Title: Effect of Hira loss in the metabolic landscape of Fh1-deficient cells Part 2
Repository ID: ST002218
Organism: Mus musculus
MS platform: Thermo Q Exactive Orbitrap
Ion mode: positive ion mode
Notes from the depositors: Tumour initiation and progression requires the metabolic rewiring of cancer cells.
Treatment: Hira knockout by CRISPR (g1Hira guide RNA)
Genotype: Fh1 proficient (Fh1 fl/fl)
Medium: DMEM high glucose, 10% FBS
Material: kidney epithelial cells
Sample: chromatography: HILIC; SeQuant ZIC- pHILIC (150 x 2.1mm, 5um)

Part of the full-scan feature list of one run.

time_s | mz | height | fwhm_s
98 | 246.133 | 2.6e5 | 16
98 | 386.378 | 2.4e5 | 17
98 | 154.086 | 2.2e5 | 11
98 | 112.087 | 1.7e5 | 16
99 | 176.037 | 5.5e5 | 9
99 | 271.074 | 4.7e5 | 9
99 | 308.091 | 2.7e5 | 23
99 | 212.127 | 2.5e5 | 31
99 | 184.097 | 2.2e5 | 10
100 | 202.107 | 6.0e5 | 11
100 | 195.088 | 5.0e5 | 27
100 | 212.181 | 1.7e5 | 8
100 | 187.108 | 1.4e5 | 6
100 | 127.087 | 1.4e5 | 19
100 | 103.131 | 1.2e5 | 29
102 | 147.168 | 2.2e5 | 24
102 | 453.188 | 2.2e5 | 8
102 | 88.112 | 1.9e5 | 23
102 | 584.524 | 1.7e5 | 10
102 | 125.107 | 1.6e5 | 19
102 | 288.225 | 1.3e5 | 49
102 | 511.378 | 1.1e5 | 26
102 | 212.112 | 1.1e5 | 8
103 | 355.063 | 7.6e5 | 10
103 | 86.060 | 7.6e5 | 27
103 | 172.097 | 5.7e5 | 19
103 | 136.062 | 5.6e5 | 28
103 | 130.086 | 5.3e5 | 38
103 | 196.064 | 3.0e5 | 8
103 | 95.060 | 2.6e5 | 31
103 | 128.071 | 2.5e5 | 18
103 | 212.011 | 2.0e5 | 24
103 | 246.242 | 1.5e5 | 20
103 | 172.110 | 1.5e5 | 18
103 | 116.107 | 1.2e5 | 23
103 | 101.107 | 9.8e4 | 39
104 | 212.105 | 5.8e5 | 14
104 | 130.050 | 5.7e5 | 10
104 | 282.279 | 3.8e5 | 24
104 | 212.081 | 2.8e5 | 11
